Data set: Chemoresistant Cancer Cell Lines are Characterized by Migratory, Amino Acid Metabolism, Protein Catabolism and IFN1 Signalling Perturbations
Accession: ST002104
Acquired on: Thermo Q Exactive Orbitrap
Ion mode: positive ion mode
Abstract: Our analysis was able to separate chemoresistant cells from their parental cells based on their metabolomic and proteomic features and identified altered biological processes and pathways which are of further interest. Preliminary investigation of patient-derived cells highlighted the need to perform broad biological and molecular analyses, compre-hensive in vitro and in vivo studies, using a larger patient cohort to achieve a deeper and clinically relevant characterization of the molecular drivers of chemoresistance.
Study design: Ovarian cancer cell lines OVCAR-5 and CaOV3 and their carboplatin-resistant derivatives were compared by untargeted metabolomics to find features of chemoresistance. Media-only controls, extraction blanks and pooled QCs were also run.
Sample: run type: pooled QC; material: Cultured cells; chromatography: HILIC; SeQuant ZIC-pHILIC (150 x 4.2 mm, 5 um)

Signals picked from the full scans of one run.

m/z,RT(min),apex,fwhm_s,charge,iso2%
628.372,15.72,9.8e5,6,-,-
168.931,15.72,8.1e5,27,-,-
159.996,15.74,4.0e6,12,-,-
437.896,15.74,2.6e6,9,-,-
645.879,15.74,2.6e6,9,-,-
623.897,15.74,2.2e6,9,-,-
813.843,15.74,2.1e6,8,-,-
791.861,15.74,2.0e6,9,-,-
128.936,15.74,2.0e6,12,-,-
309.950,15.74,1.5e6,9,-,-
499.897,15.74,1.5e6,6,-,-
455.933,15.74,1.4e6,9,-,-
415.914,15.74,1.4e6,7,-,-
796.335,15.74,1.3e6,6,-,-
128.917,15.74,1.2e6,13,-,-
583.879,15.74,1.1e6,10,-,-
849.318,15.74,1.1e6,9,2,-
190.954,15.74,1.1e6,39,-,-
765.837,15.74,1.0e6,8,-,-
712.354,15.74,8.7e5,10,-,-
128.961,15.75,3.0e6,37,-,-
561.897,15.75,2.7e6,9,-,-
393.932,15.75,2.5e6,8,-,-
371.924,15.75,2.2e6,8,-,-
707.879,15.75,2.0e6,9,-,-
477.916,15.75,1.4e6,8,-,-
981.808,15.75,1.4e6,9,-,-
670.363,15.75,1.3e6,7,-,-
681.354,15.75,1.2e6,9,-,-
1065.788,15.75,1.1e6,7,-,-
477.886,15.75,1.1e6,9,-,-
933.301,15.75,1.1e6,12,-,-
543.861,15.75,1.0e6,7,-,-
729.861,15.77,2.3e6,7,-,-
341.885,15.77,1.5e6,35,-,-
639.363,15.77,1.4e6,8,-,-
658.775,15.77,1.4e6,24,-,-
754.344,15.77,1.3e6,9,-,-
891.307,15.77,1.3e6,8,-,-
1043.808,15.77,1.2e6,7,-,-
838.325,15.77,1.0e6,7,-,-
667.861,15.77,9.3e5,8,-,-
1127.789,15.77,8.3e5,7,-,-
150.014,15.79,1.8e6,12,-,-
897.827,15.79,1.7e6,9,-,-
723.345,15.79,1.5e6,7,-,-
807.329,15.79,1.4e6,7,-,-
128.993,15.79,1.2e6,25,-,-
959.825,15.79,1.2e6,9,-,-
885.295,15.79,1.2e6,30,-,-
1149.770,15.79,1.1e6,8,-,-
443.908,15.79,1.0e6,15,-,-
880.318,15.79,9.9e5,8,-,-
751.842,15.79,9.3e5,9,-,-
1233.750,15.79,9.3e5,6,-,-
886.796,15.79,8.9e5,34,-,-
739.815,15.79,8.7e5,9,-,-
106.050,15.80,2.8e6,13,-,-
1198.743,15.80,2.5e6,28,-,-
171.996,15.80,1.7e6,12,-,-
339.960,15.80,1.6e6,12,-,-
477.331,15.80,1.3e6,49,-,-
653.907,15.80,1.2e6,7,-,-
128.964,15.82,2.7e6,38,-,-
695.851,15.82,2.0e6,33,-,-
569.926,15.82,1.3e6,13,-,-
423.943,15.82,1.3e6,12,-,-
382.905,15.82,1.1e6,30,-,-
571.851,15.82,1.1e6,34,-,-
780.834,15.82,1.1e6,13,-,-
86.536,15.82,8.4e5,10,-,-
129.957,15.83,5.4e6,51,-,-
255.978,15.83,2.7e6,13,-,-
1094.748,15.83,2.4e6,8,-,-
361.942,15.83,1.6e6,12,-,-
295.971,15.83,1.1e6,11,-,-
765.336,15.83,1.0e6,11,-,-
844.774,15.83,1.0e6,23,-,-
675.889,15.83,9.1e5,13,-,-
1137.745,15.85,1.7e6,31,-,-
147.998,15.85,1.5e6,38,-,-
1189.722,15.85,1.4e6,24,-,-
161.128,15.85,1.3e6,19,-,-
612.871,15.85,1.1e6,30,-,-
170.950,15.85,1.0e6,36,-,-
728.322,15.85,8.5e5,10,-,-
190.006,15.85,8.2e5,13,-,-
98.311,15.85,8.0e5,22,-,-
1074.740,15.86,2.5e6,28,-,-
297.922,15.86,1.7e6,38,-,-
1115.760,15.86,1.3e6,26,-,-
274.897,15.86,8.5e5,31,-,-
592.833,15.88,4.1e6,32,-,-
782.775,15.88,1.7e6,23,-,-
398.885,15.88,1.5e6,23,-,-
1032.767,15.88,1.1e6,26,-,-
550.870,15.88,1.1e6,29,-,-
88.979,15.88,1.0e6,7,-,-
466.888,15.88,8.0e5,34,-,-
486.838,15.89,3.3e6,28,-,-
